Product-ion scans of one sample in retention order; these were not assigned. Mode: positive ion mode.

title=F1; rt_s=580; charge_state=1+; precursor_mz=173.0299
mass|Intensity
150.0141|100
122.0192|60
132.0035|19
99.0032|11
151.0179|4
173.0300|4
97.0075|3
145.0352|2
123.0228|2
104.0085|2
$$$$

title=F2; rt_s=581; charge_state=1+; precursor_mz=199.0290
mass|Intensity
125.0025|100
158.0029|45
106.9919|41
176.0134|31
97.0076|18
128.9506|7
146.9614|6
148.0185|4
158.1541|4
78.9971|3
$$$$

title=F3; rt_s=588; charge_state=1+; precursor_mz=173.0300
mass|Intensity
150.0142|100
122.0192|60
132.0036|19
99.0033|12
151.0179|5
173.0299|4
97.0076|3
145.0351|2
104.0086|2
123.0229|2
$$$$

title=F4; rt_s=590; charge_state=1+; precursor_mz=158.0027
mass|Intensity
125.0025|100
97.0077|41
106.9920|41
90.9767|14
102.0914|9
78.9972|8
148.0184|4
117.9594|3
130.0077|2
128.9508|2
$$$$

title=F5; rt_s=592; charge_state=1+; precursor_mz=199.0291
mass|Intensity
125.0025|100
158.0029|46
106.9919|42
176.0134|27
97.0076|16
128.9506|8
146.9614|6
158.1540|6
78.9971|5
90.9766|4
$$$$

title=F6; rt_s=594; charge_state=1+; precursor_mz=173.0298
mass|Intensity
150.0141|100
122.0192|62
132.0035|19
99.0032|12
173.0300|4
151.0177|4
97.0076|3
104.0084|2
145.0349|2
123.0228|1
$$$$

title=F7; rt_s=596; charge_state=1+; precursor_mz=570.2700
mass|Intensity
184.0733|100
185.0771|33
186.0776|27
385.2736|19
86.0965|10
386.2748|9
124.9996|8
95.0857|4
119.0854|3
87.0998|3
$$$$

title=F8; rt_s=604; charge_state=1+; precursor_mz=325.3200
mass|Intensity
325.3208|100
209.1171|50
237.1119|45
238.1156|10
210.1208|10
269.1380|9
153.0544|4
293.1743|3
181.0493|2
111.0439|2
$$$$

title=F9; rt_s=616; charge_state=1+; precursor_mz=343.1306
mass|Intensity
343.1312|100
89.0594|7
83.0858|5
109.1011|4
81.0699|4
80.9478|4
95.0854|3
240.2319|3
88.0755|3
135.0444|3
$$$$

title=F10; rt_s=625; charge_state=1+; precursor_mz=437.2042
mass|Intensity
437.2009|100
199.0728|11
90.9766|3
89.0595|3
196.1699|2
274.1177|2
216.9225|2
369.1509|2
107.9669|2
291.9805|2
$$$$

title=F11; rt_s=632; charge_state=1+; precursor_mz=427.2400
mass|Intensity
367.2246|100
307.2027|32
368.2275|31
311.2942|19
427.2450|17
392.3131|16
308.2054|12
386.2129|5
119.0856|3
121.1010|3
$$$$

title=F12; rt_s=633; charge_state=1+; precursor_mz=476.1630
mass|Intensity
476.1633|100
318.2401|66
348.2511|36
250.1413|32
192.0994|22
319.2443|22
349.2000|20
334.2353|16
349.2535|9
251.1462|7
$$$$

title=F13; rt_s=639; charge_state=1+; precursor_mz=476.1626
mass|Intensity
476.1628|100
318.2400|65
348.2517|39
334.2352|22
319.2449|20
264.1562|16
221.1532|16
445.2914|13
208.1308|10
164.1046|9
$$$$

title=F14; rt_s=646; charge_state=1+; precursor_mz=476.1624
mass|Intensity
476.1629|100
318.2399|86
348.2507|54
236.1255|51
178.0838|30
319.2436|24
334.2350|20
349.2545|13
136.0731|8
237.1289|8
$$$$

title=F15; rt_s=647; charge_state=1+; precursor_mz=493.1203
mass|Intensity
425.2144|100
357.1470|51
426.2181|30
365.1933|18
358.1504|14
281.1354|5
366.1970|5
89.0597|2
309.1300|1
$$$$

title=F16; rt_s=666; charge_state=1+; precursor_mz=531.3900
mass|Intensity
531.3878|100
90.9767|24
158.9642|18
226.9521|14
119.0858|7
487.3656|1
107.9671|1
128.8439|1
136.9400|1
97.1267|1
$$$$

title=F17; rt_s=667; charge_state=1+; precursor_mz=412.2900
mass|Intensity
371.1629|100
376.3186|81
372.1667|27
377.3214|27
90.9765|5
107.9664|5
115.0752|3
173.1323|2
345.2390|2
95.0854|2
$$$$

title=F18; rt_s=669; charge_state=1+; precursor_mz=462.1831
mass|Intensity
334.2712|100
320.2556|74
90.9766|38
335.2746|29
158.9642|22
312.2886|22
321.2590|21
280.2628|14
226.9518|7
313.2923|6
$$$$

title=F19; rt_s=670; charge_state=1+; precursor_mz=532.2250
mass|Intensity
532.2253|100
374.3029|59
404.3139|26
375.3064|24
292.1885|21
390.2971|17
158.9638|11
234.1456|11
405.3152|10
221.1515|10
$$$$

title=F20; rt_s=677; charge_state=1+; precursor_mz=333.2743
mass|Intensity
333.2761|100
129.9876|62
90.9766|13
197.9742|11
265.9624|8
241.2711|7
91.0543|7
92.0575|3
240.2694|3
128.9534|3
$$$$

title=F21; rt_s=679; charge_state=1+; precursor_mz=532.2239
mass|Intensity
532.2255|100
374.3028|66
404.3136|31
306.2029|31
375.3059|22
248.1622|20
390.2976|19
405.3172|12
107.9668|11
90.9766|10
$$$$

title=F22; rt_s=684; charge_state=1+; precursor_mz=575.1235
mass|Intensity
371.1628|100
372.1661|27
439.1503|22
440.1544|6
90.9768|4
218.9196|2
455.3349|2
107.9667|1
507.1395|1
$$$$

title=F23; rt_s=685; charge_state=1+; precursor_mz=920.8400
mass|Intensity
920.8515|100
583.5165|44
584.5203|17
371.1634|5
583.6039|1
226.9534|1
161.0489|1
94.0918|1
90.9768|1
$$$$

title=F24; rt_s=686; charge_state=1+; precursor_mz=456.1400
mass|Intensity
371.1627|100
372.1664|33
415.1878|14
172.1152|13
116.0528|11
184.8890|6
107.9668|5
416.1916|3
252.8771|3
177.1269|2
$$$$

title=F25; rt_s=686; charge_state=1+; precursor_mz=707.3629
mass|Intensity
707.3615|100
587.4133|17
588.4149|5
265.9650|1
90.9769|1
638.4660|1
303.6817|1
241.7431|1
492.3958|1
645.0840|1
$$$$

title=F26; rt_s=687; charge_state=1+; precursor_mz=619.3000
mass|Intensity
619.3063|100
499.3603|18
500.3618|7
142.9385|1
573.3741|1
428.2767|1
277.8841|1
400.9841|1
92.0471|1
$$$$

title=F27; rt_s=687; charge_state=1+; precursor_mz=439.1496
mass|Intensity
371.1628|100
372.1664|32
87.0442|11
399.2078|6
82.9451|3
90.9765|2
107.9667|2
218.9199|2
357.1469|2
158.9636|1
$$$$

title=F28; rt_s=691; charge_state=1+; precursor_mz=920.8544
mass|Intensity
920.8511|100
583.5184|47
584.5214|20
226.9520|6
559.5181|6
90.9768|2
580.6318|2
621.7969|2
289.9663|2
263.0944|1
$$$$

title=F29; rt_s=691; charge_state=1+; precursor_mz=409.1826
mass|Intensity
172.1155|100
116.0528|74
204.0875|22
173.1188|12
89.0420|4
117.0566|4
205.0907|3
128.1433|2
130.0681|1
86.0966|1
$$$$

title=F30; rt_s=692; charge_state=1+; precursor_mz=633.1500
mass|Intensity
633.1501|100
226.9517|15
90.9766|10
158.9640|9
371.1636|9
372.1659|2
439.1480|1
80.9478|1
362.9256|1
91.0573|1
$$$$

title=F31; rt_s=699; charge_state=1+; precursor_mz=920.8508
mass|Intensity
920.8516|100
583.5179|40
584.5200|17
226.9513|6
90.9768|2
210.9015|1
138.8190|1
502.2498|1
127.0695|1
$$$$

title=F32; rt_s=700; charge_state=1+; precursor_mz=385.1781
mass|Intensity
385.1795|100
324.3264|26
107.9666|14
181.9503|12
90.9766|9
382.1621|6
158.0854|6
100.0580|5
$$$$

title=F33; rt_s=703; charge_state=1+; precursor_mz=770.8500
mass|Intensity
226.9516|100
158.9641|50
90.9767|37
362.9262|19
430.9129|10
227.9551|4
294.9388|3
91.9260|1
$$$$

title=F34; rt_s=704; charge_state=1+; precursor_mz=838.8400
mass|Intensity
226.9515|100
158.9642|38
362.9264|29
90.9766|26
430.9136|21
87.0442|9
227.9553|5
294.9381|5
117.0907|4
363.9314|2
$$$$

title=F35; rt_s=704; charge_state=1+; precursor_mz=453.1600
mass|Intensity
385.1785|100
386.1817|30
371.1625|11
80.9481|5
413.2651|5
90.9767|5
413.2085|3
372.1652|3
$$$$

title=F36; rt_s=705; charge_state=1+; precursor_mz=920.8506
mass|Intensity
920.8521|100
583.5168|46
584.5165|16
226.9532|7
89.0599|3
385.1777|3
90.9768|3
158.9645|2
442.5099|2
453.1721|2
$$$$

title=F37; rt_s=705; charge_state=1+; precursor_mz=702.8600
mass|Intensity
226.9516|100
158.9641|48
90.9766|38
362.9264|19
430.9143|5
294.9369|5
87.0442|4
227.9554|4
363.9302|2
670.4504|1
$$$$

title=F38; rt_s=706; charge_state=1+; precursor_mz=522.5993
mass|Intensity
522.5967|100
386.1813|19
387.1771|16
90.9767|4
387.2480|4
298.3465|4
385.1800|4
211.0939|3
87.0441|2
270.3152|2
$$$$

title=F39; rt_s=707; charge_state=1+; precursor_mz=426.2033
mass|Intensity
385.1785|100
386.1817|33
142.9385|1
426.2037|1
90.9767|1
$$$$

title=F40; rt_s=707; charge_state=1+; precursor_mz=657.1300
mass|Intensity
385.1785|100
386.1822|28
453.1652|26
90.9766|12
158.9633|7
226.9514|7
454.1701|6
521.1540|4
89.0600|3
80.9480|2
$$$$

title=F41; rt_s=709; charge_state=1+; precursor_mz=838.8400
mass|Intensity
226.9516|100
158.9642|41
362.9265|29
90.9766|25
430.9141|24
294.9374|7
87.0441|6
227.9556|4
431.9178|2
498.8983|1
$$$$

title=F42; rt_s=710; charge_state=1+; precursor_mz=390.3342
mass|Intensity
390.3348|100
149.0233|76
167.0344|7
129.9879|2
325.9847|2
358.2780|2
355.7513|2
82.0949|1
95.0162|1
91.9400|1
$$$$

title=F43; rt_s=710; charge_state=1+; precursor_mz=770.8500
mass|Intensity
226.9516|100
158.9642|43
90.9766|32
362.9264|22
430.9136|14
294.9367|5
227.9551|3
$$$$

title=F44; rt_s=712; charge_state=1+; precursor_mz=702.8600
mass|Intensity
226.9516|100
158.9642|49
90.9766|38
362.9267|23
430.9126|6
294.9383|6
669.4286|5
669.9290|5
227.9549|4
87.0440|4
$$$$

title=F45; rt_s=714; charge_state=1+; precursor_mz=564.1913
mass|Intensity
282.2787|100
310.3098|95
281.2944|36
309.3260|27
209.1176|25
327.3362|25
299.3059|17
237.1119|17
238.1159|13
210.1206|11
$$$$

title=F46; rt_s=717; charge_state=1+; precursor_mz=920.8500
mass|Intensity
920.8510|100
583.5180|49
584.5227|21
226.9522|4
896.3255|2
843.4196|2
380.7986|2
124.9763|2
345.8124|2
410.9758|2
$$$$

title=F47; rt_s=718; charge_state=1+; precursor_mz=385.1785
mass|Intensity
385.1790|100
324.3268|11
107.9670|5
181.9499|5
90.9767|5
147.0146|3
150.8350|3
283.1260|3
193.0848|2
376.8325|2
$$$$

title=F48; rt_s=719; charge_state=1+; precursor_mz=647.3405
mass|Intensity
647.3386|100
527.3906|10
528.3964|7
283.2598|1
142.9381|1
417.7235|1
195.0595|1
239.0856|1
87.0439|1
210.2487|1
$$$$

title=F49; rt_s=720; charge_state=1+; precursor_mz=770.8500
mass|Intensity
226.9516|100
158.9641|41
90.9766|33
362.9259|26
430.9135|11
294.9389|5
227.9548|5
159.9670|1
$$$$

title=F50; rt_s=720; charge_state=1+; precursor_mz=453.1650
mass|Intensity
385.1784|100
386.1814|25
371.1627|21
413.2666|11
413.2089|10
90.9766|5
372.1670|5
80.9481|3
158.9645|2
181.9495|2
$$$$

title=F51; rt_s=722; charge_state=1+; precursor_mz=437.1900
mass|Intensity
437.1930|100
90.9766|11
107.9667|10
80.9481|10
216.9225|9
89.0596|7
233.0255|5
147.0139|4
158.9643|3
303.1181|3
$$$$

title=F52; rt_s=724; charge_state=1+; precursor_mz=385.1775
mass|Intensity
385.1788|100
107.9669|5
181.9495|4
324.3264|4
91.9288|3
325.3282|2
167.8245|2
88.9373|2
119.8704|2
$$$$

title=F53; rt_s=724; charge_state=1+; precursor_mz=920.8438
mass|Intensity
920.8516|100
583.5159|45
584.5236|17
158.9644|7
90.9764|4
226.9522|3
751.7775|2
567.9627|2
394.0290|2
106.0625|2
$$$$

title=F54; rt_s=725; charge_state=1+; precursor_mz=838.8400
mass|Intensity
226.9515|100
158.9641|39
90.9766|30
362.9264|27
430.9133|26
294.9381|7
87.0443|5
583.2492|3
227.9551|3
431.9141|2
$$$$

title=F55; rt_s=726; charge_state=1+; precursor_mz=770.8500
mass|Intensity
226.9516|100
158.9642|47
90.9766|34
362.9264|22
430.9136|12
227.9551|5
294.9379|4
363.9317|1
$$$$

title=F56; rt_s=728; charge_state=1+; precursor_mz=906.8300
mass|Intensity
226.9516|100
158.9642|38
430.9138|31
362.9266|30
90.9766|24
359.0274|5
299.0615|4
239.0944|4
91.0574|4
498.9014|4
$$$$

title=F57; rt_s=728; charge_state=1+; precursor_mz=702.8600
mass|Intensity
226.9516|100
158.9641|44
90.9767|35
362.9264|22
430.9134|7
294.9378|6
227.9552|4
363.9306|2
87.0441|2
159.9677|1
$$$$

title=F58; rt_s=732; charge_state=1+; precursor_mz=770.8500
mass|Intensity
226.9516|100
158.9641|43
90.9767|32
362.9265|22
430.9141|12
294.9386|6
227.9547|4
363.9310|2
431.9164|2
$$$$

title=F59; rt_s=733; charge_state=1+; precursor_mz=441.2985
mass|Intensity
441.2984|100
170.0307|10
87.0442|9
400.2140|7
90.9768|7
373.1631|6
229.8083|5
129.9878|4
171.2062|4
130.0725|4
$$$$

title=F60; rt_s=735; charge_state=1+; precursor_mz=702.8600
mass|Intensity
226.9516|100
158.9641|50
90.9766|39
362.9265|19
430.9136|6
294.9381|6
227.9552|4
159.9675|2
87.0442|2
363.9306|1
$$$$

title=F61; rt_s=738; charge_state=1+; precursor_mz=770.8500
mass|Intensity
226.9516|100
158.9641|50
90.9767|33
362.9263|28
430.9137|13
294.9377|6
227.9549|4
363.9312|2
$$$$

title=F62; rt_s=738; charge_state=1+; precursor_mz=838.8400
mass|Intensity
226.9516|100
158.9642|39
90.9766|25
362.9263|24
430.9141|20
294.9380|5
87.0441|5
227.9552|4
498.9013|3
583.2519|2
$$$$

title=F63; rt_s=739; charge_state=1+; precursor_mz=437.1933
mass|Intensity
437.1927|100
80.9482|15
90.9764|13
107.9666|12
233.0253|12
216.9237|9
158.9645|5
147.0140|5
104.0079|4
89.0597|3
$$$$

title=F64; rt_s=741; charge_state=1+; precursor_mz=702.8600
mass|Intensity
226.9516|100
158.9641|50
90.9766|40
362.9264|23
430.9137|7
294.9380|5
227.9553|4
87.0440|2
363.9296|2
$$$$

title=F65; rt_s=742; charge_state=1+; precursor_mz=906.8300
mass|Intensity
226.9515|100
158.9641|40
362.9260|26
90.9766|24
430.9137|23
91.0577|5
294.9378|4
239.0953|4
299.0617|4
498.9017|4
$$$$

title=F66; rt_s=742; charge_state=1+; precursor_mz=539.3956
mass|Intensity
539.3974|100
90.9767|12
499.2724|12
226.9523|6
256.2631|6
311.2941|6
129.9873|5
200.9510|5
89.0595|5
387.7259|4
$$$$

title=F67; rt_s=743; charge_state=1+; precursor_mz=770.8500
mass|Intensity
226.9515|100
158.9641|46
90.9766|33
362.9264|27
430.9139|12
294.9373|5
227.9550|5
363.9298|2
431.9178|2
$$$$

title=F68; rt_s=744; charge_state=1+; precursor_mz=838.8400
mass|Intensity
226.9516|100
158.9641|42
90.9766|27
362.9264|24
430.9136|21
294.9363|5
227.9546|5
87.0442|4
498.9029|3
583.2493|2
$$$$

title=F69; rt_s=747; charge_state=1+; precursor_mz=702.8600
mass|Intensity
226.9516|100
158.9642|46
90.9767|36
362.9261|20
294.9379|5
430.9127|5
227.9552|5
87.0440|3
363.9283|2
$$$$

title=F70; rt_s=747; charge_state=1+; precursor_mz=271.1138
mass|Intensity
271.1150|100
135.0029|57
230.1402|52
231.1237|17
162.9978|13
254.2471|9
148.0867|7
136.0063|4
90.9768|3
225.1110|3
$$$$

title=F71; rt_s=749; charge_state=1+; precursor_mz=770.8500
mass|Intensity
226.9516|100
158.9642|43
90.9766|32
362.9264|23
430.9134|10
294.9382|5
227.9553|4
89.0598|3
363.9282|2
469.2758|1
$$$$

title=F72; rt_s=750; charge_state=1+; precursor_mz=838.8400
mass|Intensity
226.9517|100
158.9642|38
362.9266|27
90.9767|26
430.9138|25
294.9389|5
227.9563|4
498.8995|3
87.0443|3
363.9306|2
$$$$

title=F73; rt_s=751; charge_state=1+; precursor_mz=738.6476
mass|Intensity
738.6480|100
457.3765|50
458.3798|17
87.0438|2
$$$$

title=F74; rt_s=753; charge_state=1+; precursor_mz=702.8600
mass|Intensity
226.9516|100
158.9642|55
90.9767|41
362.9264|21
430.9148|6
294.9384|5
227.9552|4
87.0442|3
159.9671|2
$$$$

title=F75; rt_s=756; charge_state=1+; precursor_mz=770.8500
mass|Intensity
226.9517|100
158.9642|46
90.9767|33
362.9266|23
430.9138|14
294.9387|6
227.9553|4
$$$$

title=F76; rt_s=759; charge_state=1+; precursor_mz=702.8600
mass|Intensity
226.9516|100
158.9642|47
90.9767|35
362.9264|22
294.9382|6
430.9141|5
227.9547|4
87.0441|4
159.9675|2
363.9304|1
$$$$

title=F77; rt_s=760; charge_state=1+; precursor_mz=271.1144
mass|Intensity
271.1147|100
135.0028|61
230.1403|43
231.1236|22
162.9976|9
254.2475|9
148.0869|8
225.1096|3
90.9764|3
124.0864|2
$$$$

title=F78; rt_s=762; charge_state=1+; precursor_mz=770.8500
mass|Intensity
226.9517|100
158.9642|45
90.9767|36
362.9265|23
430.9140|13
294.9377|5
227.9549|4
363.9307|2
431.9177|2
159.9675|1
$$$$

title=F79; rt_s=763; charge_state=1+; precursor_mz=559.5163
mass|Intensity
559.5170|100
519.2599|30
226.9516|1
90.9766|1
135.0029|1
91.9254|1
372.4389|1
183.8698|1
89.9606|1
84.9620|1
$$$$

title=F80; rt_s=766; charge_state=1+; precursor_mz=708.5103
mass|Intensity
495.2656|100
439.2030|60
607.3909|46
551.3282|45
496.2691|38
663.4536|38
383.1406|28
608.3940|24
664.4574|23
552.3317|23
$$$$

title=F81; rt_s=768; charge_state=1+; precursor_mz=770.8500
mass|Intensity
226.9516|100
158.9641|45
90.9766|30
362.9262|24
430.9138|11
294.9380|4
109.0761|4
227.9550|3
110.0712|2
363.9293|2
$$$$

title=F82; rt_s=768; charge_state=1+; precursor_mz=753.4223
mass|Intensity
685.4354|100
686.4394|62
87.0441|11
90.9766|4
226.9517|2
686.5623|1
158.9643|1
$$$$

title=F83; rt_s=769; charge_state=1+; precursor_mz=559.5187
mass|Intensity
559.5172|100
519.2604|34
218.9206|2
226.9518|1
158.9644|1
90.9768|1
135.0026|1
409.9617|1
95.8650|1
78.0594|1
$$$$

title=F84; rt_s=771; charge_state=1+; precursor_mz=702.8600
mass|Intensity
226.9516|100
158.9641|48
90.9767|37
362.9264|20
87.0441|7
294.9382|6
430.9140|5
227.9550|4
159.9679|1
363.9301|1
$$$$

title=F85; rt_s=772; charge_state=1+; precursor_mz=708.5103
mass|Intensity
495.2658|100
439.2036|55
607.3918|47
551.3280|45
663.4545|42
496.2686|32
383.1404|26
608.3949|26
552.3309|23
664.4562|23
$$$$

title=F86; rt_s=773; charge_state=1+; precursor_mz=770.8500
mass|Intensity
226.9516|100
158.9642|47
90.9767|38
362.9264|21
430.9138|11
294.9383|4
227.9544|4
363.9289|2
$$$$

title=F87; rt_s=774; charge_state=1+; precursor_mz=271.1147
mass|Intensity
271.1149|100
135.0029|57
230.1405|41
231.1230|16
162.9976|14
254.2469|9
124.0869|4
149.0708|4
225.1100|4
136.0067|2
$$$$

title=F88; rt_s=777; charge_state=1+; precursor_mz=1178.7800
mass|Intensity
226.9515|100
158.9643|37
362.9269|25
90.9767|25
430.9144|24
498.9009|8
566.8871|6
294.9384|3
634.8687|2
1009.0783|2
$$$$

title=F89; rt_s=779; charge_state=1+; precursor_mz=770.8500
mass|Intensity
226.9516|100
158.9642|46
90.9767|36
362.9264|21
430.9137|12
294.9387|4
227.9552|4
363.9299|2
431.9171|1
$$$$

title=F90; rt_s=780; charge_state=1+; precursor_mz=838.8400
mass|Intensity
226.9516|100
158.9641|37
90.9766|25
362.9261|24
430.9141|19
294.9384|6
227.9551|5
498.9011|3
87.0442|2
363.9299|2
$$$$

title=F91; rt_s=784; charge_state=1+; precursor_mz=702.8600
mass|Intensity
226.9514|100
158.9640|50
90.9766|41
362.9262|20
430.9134|6
294.9380|5
227.9548|4
363.9294|2
159.9674|1
$$$$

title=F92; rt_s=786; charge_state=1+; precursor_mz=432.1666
mass|Intensity
232.9281|100
250.9387|60
268.0614|43
432.1695|34
391.1396|21
293.0563|17
214.9173|16
204.9331|15
350.1140|15
84.9599|14
$$$$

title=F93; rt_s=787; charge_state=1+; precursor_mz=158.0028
mass|Intensity
125.0024|100
106.9918|43
97.0075|41
78.9971|10
148.0183|4
128.9505|4
146.9611|3
130.0077|2
135.9452|2
117.9594|2
$$$$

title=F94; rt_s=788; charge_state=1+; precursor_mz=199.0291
mass|Intensity
125.0024|100
106.9919|44
158.0028|43
176.0133|28
128.9506|20
97.0076|16
146.9612|16
135.9452|7
158.9612|7
153.9558|5
$$$$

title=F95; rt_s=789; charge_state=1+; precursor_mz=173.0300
mass|Intensity
150.0141|100
122.0191|66
132.0035|21
99.0032|12
151.0178|4
173.0300|4
97.0076|3
149.9403|2
145.0352|2
104.0084|2
$$$$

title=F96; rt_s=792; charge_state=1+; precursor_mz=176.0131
mass|Intensity
125.0025|100
106.9919|39
97.0076|23
158.0029|21
176.0134|15
128.9507|14
146.9613|13
166.0290|9
148.0184|8
135.9453|6
$$$$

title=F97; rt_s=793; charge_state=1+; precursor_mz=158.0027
mass|Intensity
125.0024|100
106.9918|43
97.0075|38
128.9505|12
78.9971|9
146.9612|8
135.9452|6
153.9558|4
148.0183|3
125.9607|3
$$$$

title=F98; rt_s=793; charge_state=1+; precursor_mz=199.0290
mass|Intensity
125.0024|100
128.9505|47
158.0028|47
106.9919|45
146.9612|37
176.0132|29
135.9452|17
158.9612|17
97.0075|17
153.9558|13
$$$$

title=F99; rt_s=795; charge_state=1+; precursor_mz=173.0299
mass|Intensity
150.0141|100
122.0192|62
132.0035|20
99.0032|12
151.0178|5
173.0300|3
148.9770|3
97.0076|3
104.0084|2
149.9792|2
$$$$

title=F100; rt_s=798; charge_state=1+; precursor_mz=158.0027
mass|Intensity
125.0024|100
106.9918|42
97.0075|40
128.9505|18
146.9612|14
135.9452|9
78.9971|9
153.9557|7
125.9608|4
90.9476|4
$$$$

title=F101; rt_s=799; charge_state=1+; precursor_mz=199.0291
mass|Intensity
125.0025|100
128.9506|75
146.9613|55
158.0029|45
106.9919|44
176.0134|29
158.9613|27
135.9453|26
153.9559|19
97.0076|15
$$$$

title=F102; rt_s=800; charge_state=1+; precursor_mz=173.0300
mass|Intensity
150.0142|100
122.0192|62
132.0036|20
99.0033|12
148.9771|4
151.0179|4
173.0302|3
97.0076|3
149.9788|3
130.9665|2
$$$$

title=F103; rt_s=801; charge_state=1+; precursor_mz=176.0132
mass|Intensity
125.0025|100
106.9920|37
128.9507|28
158.0029|24
97.0076|23
146.9613|22
176.0134|15
135.9453|12
153.9559|11
149.0233|7
$$$$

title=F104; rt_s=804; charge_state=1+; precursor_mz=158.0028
mass|Intensity
125.0024|100
106.9919|42
97.0076|41
128.9505|23
146.9612|18
135.9452|12
153.9558|9
78.9972|9
125.9608|5
90.9476|5
$$$$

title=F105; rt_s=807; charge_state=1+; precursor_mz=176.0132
mass|Intensity
125.0025|100
106.9919|39
128.9507|34
146.9613|28
97.0076|23
158.0029|21
176.0133|15
135.9454|14
153.9559|14
149.0234|7
$$$$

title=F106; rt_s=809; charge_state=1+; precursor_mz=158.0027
mass|Intensity
125.0024|100
106.9919|42
97.0076|40
128.9506|25
146.9612|19
135.9452|12
153.9558|10
78.9972|9
125.9608|6
90.9476|6
$$$$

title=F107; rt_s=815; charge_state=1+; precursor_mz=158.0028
mass|Intensity
125.0024|100
106.9919|43
97.0076|41
128.9506|23
146.9612|18
135.9452|12
153.9558|10
78.9972|10
90.9476|6
125.9609|5
$$$$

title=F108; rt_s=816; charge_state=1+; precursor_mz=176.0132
mass|Intensity
125.0025|100
106.9920|39
128.9507|32
146.9613|27
158.0029|24
97.0077|23
176.0134|15
135.9453|14
153.9559|11
149.0234|6
$$$$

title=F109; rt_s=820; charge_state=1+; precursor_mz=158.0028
mass|Intensity
125.0024|100
106.9919|41
97.0076|40
128.9506|21
146.9612|16
135.9452|11
78.9972|9
153.9558|9
125.9609|5
90.9477|5
$$$$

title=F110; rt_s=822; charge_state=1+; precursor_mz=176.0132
mass|Intensity
125.0025|100
106.9919|40
128.9507|30
146.9612|25
158.0029|24
97.0076|24
176.0133|17
135.9453|14
153.9559|11
149.0234|6
$$$$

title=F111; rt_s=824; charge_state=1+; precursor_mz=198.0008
mass|Intensity
125.0025|100
174.9850|93
158.0029|52
106.9919|45
176.0132|36
198.0008|35
97.0076|13
175.9841|6
156.9751|6
126.9554|4
$$$$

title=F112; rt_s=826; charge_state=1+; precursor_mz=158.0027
mass|Intensity
125.0024|100
106.9919|40
97.0075|39
128.9506|21
146.9612|16
135.9452|10
153.9558|9
78.9972|8
125.9608|5
90.9476|5
$$$$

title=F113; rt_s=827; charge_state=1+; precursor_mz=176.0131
mass|Intensity
125.0025|100
106.9919|39
128.9507|33
146.9613|26
97.0076|24
158.0029|22
176.0133|16
135.9453|15
153.9558|12
149.0233|6
$$$$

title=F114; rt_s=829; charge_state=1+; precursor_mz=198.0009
mass|Intensity
174.9849|100
125.0024|71
198.0007|38
158.0028|35
106.9919|31
176.0131|23
97.0076|11
156.9748|6
175.9837|6
179.9902|4
$$$$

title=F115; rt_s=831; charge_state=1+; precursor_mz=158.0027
mass|Intensity
125.0024|100
106.9919|40
97.0076|39
128.9506|21
146.9612|17
135.9452|11
78.9972|9
153.9558|8
125.9608|5
90.9476|5
$$$$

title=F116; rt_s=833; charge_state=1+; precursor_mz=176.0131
mass|Intensity
125.0025|100
106.9920|40
128.9507|31
146.9613|27
97.0076|22
158.0029|22
135.9453|16
176.0133|15
153.9559|12
125.9610|6
$$$$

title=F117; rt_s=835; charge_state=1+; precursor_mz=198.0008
mass|Intensity
174.9849|100
125.0024|56
198.0007|37
158.0029|27
106.9919|23
176.0132|18
97.0076|7
175.9842|7
156.9749|5
179.9903|4
$$$$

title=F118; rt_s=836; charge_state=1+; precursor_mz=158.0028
mass|Intensity
125.0025|100
106.9919|42
97.0076|39
128.9506|20
146.9613|16
135.9453|10
78.9972|8
153.9559|8
125.9609|5
90.9477|5
$$$$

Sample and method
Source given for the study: environmental samples
Instrument: Q Exactive
Preparation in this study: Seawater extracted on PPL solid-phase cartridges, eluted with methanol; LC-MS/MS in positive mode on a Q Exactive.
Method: positive mode
Extract: PPL solid-phase extraction
Material: seawater dissolved organic matter
Title: Marine DOM Hawaii K-Bay Survey
Tags: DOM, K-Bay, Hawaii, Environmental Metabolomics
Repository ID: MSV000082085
